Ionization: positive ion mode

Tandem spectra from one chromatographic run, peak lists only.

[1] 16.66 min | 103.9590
{"mzs": [65.0420, 66.0514, 67.0577, 77.0441, 78.0412, 80.0548, 92.0516, 92.0611, 93.0609],
 "intensities": [100, 19, 43, 39, 13, 25, 60, 35, 72]}

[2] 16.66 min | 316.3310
{"mzs": [70.0693, 71.0887, 85.1031, 88.0798, 89.0821, 92.0619, 102.0931, 106.0908, 107.0576, 107.0900, 134.0889, 170.0773, 172.0931, 210.1158, 213.1224, 254.2896, 272.2997, 298.3202, 299.2264, 299.3192, 304.1497, 316.3314],
 "intensities": [43, 8, 13, 81, 3, 2, 17, 58, 3, 6, 3, 2, 3, 2, 4, 8, 5, 19, 3, 2, 4, 100]}

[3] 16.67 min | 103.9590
{"mzs": [65.0418, 66.0530, 68.0513, 77.0377, 77.0434, 77.0576, 78.0362, 79.0578, 92.0526, 93.0616],
 "intensities": [38, 6, 6, 13, 11, 12, 18, 19, 100, 61]}

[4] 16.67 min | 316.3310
{"mzs": [57.0729, 62.0616, 70.0679, 87.0704, 88.0798, 89.0818, 102.0970, 103.0976, 106.0900, 107.0938, 121.0616, 136.0209, 142.0804, 236.1152, 237.1187, 238.1154, 254.2885, 255.3026, 278.1392, 298.3228, 299.3193, 316.3312],
 "intensities": [4, 2, 30, 4, 100, 4, 8, 3, 79, 9, 2, 6, 2, 4, 3, 5, 4, 3, 2, 20, 8, 72]}

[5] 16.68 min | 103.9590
{"mzs": [65.0426, 65.0533, 65.0772, 66.0431, 67.0559, 77.0417, 77.0477, 78.0375, 79.0467, 79.0607, 80.0514, 80.0605, 91.0418, 91.0575, 92.0540, 93.0599],
 "intensities": [47, 7, 6, 9, 20, 21, 6, 6, 6, 10, 5, 7, 15, 5, 100, 34]}

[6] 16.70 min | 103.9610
{"mzs": [65.0436, 66.0436, 66.0511, 67.0586, 77.0412, 78.0328, 79.0555, 80.0559, 92.0520, 93.0607],
 "intensities": [30, 9, 6, 25, 20, 7, 14, 31, 98, 100]}

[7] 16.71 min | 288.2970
{"mzs": [102.0884, 106.0908, 107.0948, 124.0959, 142.1479, 152.1402, 158.1027, 186.1290, 207.0003, 224.1650, 224.2480, 226.2584, 227.2614, 241.2477, 244.2721, 245.2791, 245.8315, 269.3088, 270.2874, 271.2910, 272.3006, 288.2966],
 "intensities": [1, 12, 2, 1, 2, 3, 1, 1, 1, 1, 1, 6, 5, 2, 10, 2, 1, 1, 33, 8, 1, 100]}

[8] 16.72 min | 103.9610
{"mzs": [65.0420, 66.0514, 77.0433, 78.0358, 79.0393, 79.0615, 80.0561, 92.0545, 93.0633],
 "intensities": [9, 14, 22, 5, 14, 9, 5, 100, 24]}

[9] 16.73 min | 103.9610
{"mzs": [61.0117, 65.0436, 66.0520, 67.0413, 77.0413, 78.0370, 79.0557, 79.0653, 80.0522, 80.0586, 92.0524, 93.0586, 93.0661],
 "intensities": [29, 55, 60, 21, 100, 23, 23, 27, 38, 22, 68, 48, 93]}

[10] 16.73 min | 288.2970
{"mzs": [102.0935, 106.0916, 107.0942, 121.0518, 150.0539, 150.0956, 166.1076, 168.9810, 187.1979, 189.0913, 203.0041, 211.0097, 211.2285, 226.2613, 244.1039, 244.2591, 244.2738, 245.2767, 250.9878, 270.2877, 271.2907, 288.2967],
 "intensities": [3, 16, 2, 1, 1, 2, 2, 2, 2, 1, 1, 1, 2, 2, 1, 2, 5, 2, 2, 36, 7, 100]}

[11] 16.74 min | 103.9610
{"mzs": [65.0409, 67.0629, 77.0400, 78.0366, 79.0576, 80.0547, 89.0456, 91.0648, 92.0531, 93.0608],
 "intensities": [34, 9, 18, 16, 32, 8, 9, 8, 100, 46]}

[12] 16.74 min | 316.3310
{"mzs": [55.0450, 70.0697, 71.0907, 85.1071, 86.0615, 88.0793, 89.0832, 95.0838, 97.1336, 102.0949, 103.0982, 106.0907, 107.0963, 199.0671, 215.1325, 236.1106, 238.1125, 272.2970, 279.1361, 298.3156, 299.3258, 316.3322],
 "intensities": [3, 48, 9, 6, 2, 98, 9, 6, 3, 26, 4, 71, 7, 3, 3, 4, 3, 3, 5, 32, 10, 100]}

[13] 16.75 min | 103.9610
{"mzs": [65.0436, 66.0466, 67.0492, 77.0429, 78.0414, 80.0490, 80.0554, 89.0413, 92.0521, 92.8627, 93.0614, 95.0717],
 "intensities": [31, 21, 16, 76, 13, 51, 17, 20, 100, 22, 42, 13]}

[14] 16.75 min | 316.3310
{"mzs": [70.0689, 71.0740, 71.0891, 85.1029, 88.0806, 102.0954, 106.0903, 107.0973, 120.0884, 167.0766, 213.1209, 255.2921, 272.3027, 274.2522, 298.3211, 299.3294, 316.3317],
 "intensities": [26, 2, 4, 7, 100, 17, 75, 2, 3, 2, 5, 3, 2, 4, 24, 2, 90]}

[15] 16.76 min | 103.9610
{"mzs": [65.0438, 66.0500, 77.0418, 78.0349, 80.0546, 89.0413, 91.0447, 91.0601, 92.0548, 93.0612],
 "intensities": [39, 22, 43, 10, 9, 15, 10, 21, 34, 100]}

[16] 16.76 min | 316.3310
{"mzs": [70.0696, 85.1084, 86.0616, 88.0790, 89.0812, 90.0386, 102.0890, 102.0985, 103.0980, 106.0909, 146.0884, 160.1162, 193.8670, 236.1112, 237.1225, 254.2955, 273.3100, 274.3156, 298.3177, 299.3203, 304.1506, 316.3293],
 "intensities": [19, 4, 4, 94, 7, 3, 14, 19, 3, 66, 5, 4, 3, 6, 7, 11, 3, 5, 32, 7, 3, 100]}

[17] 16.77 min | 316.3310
{"mzs": [70.0638, 70.0706, 72.0941, 85.1084, 86.0632, 88.0786, 102.0968, 106.0907, 115.9667, 124.1173, 129.9364, 180.0681, 193.8696, 195.0662, 212.1083, 228.2085, 237.1192, 272.3072, 277.1725, 298.3210, 299.3228, 316.3298],
 "intensities": [13, 44, 3, 10, 6, 92, 14, 55, 4, 5, 4, 5, 8, 4, 5, 5, 13, 4, 4, 32, 9, 100]}

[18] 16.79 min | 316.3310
{"mzs": [70.0695, 71.0930, 88.0809, 102.0956, 103.0936, 106.0905, 121.0975, 155.1011, 156.0791, 196.0924, 212.1321, 213.1165, 236.1175, 237.1187, 238.1187, 254.2923, 254.3022, 270.2539, 272.2697, 277.0907, 298.3165, 316.3275],
 "intensities": [36, 4, 100, 8, 4, 39, 5, 4, 8, 5, 4, 4, 8, 7, 4, 5, 5, 10, 5, 4, 23, 77]}

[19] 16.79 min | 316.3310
{"mzs": [61.9877, 68.0510, 70.0693, 71.0905, 83.0503, 88.0786, 102.0988, 106.0899, 117.0579, 193.8727, 198.0967, 213.1164, 237.1125, 244.1888, 250.1211, 254.2970, 256.2586, 278.1516, 298.3166, 299.3230, 302.1459, 316.3324],
 "intensities": [6, 5, 20, 19, 12, 76, 11, 50, 10, 6, 5, 9, 10, 12, 5, 11, 6, 9, 55, 7, 9, 100]}
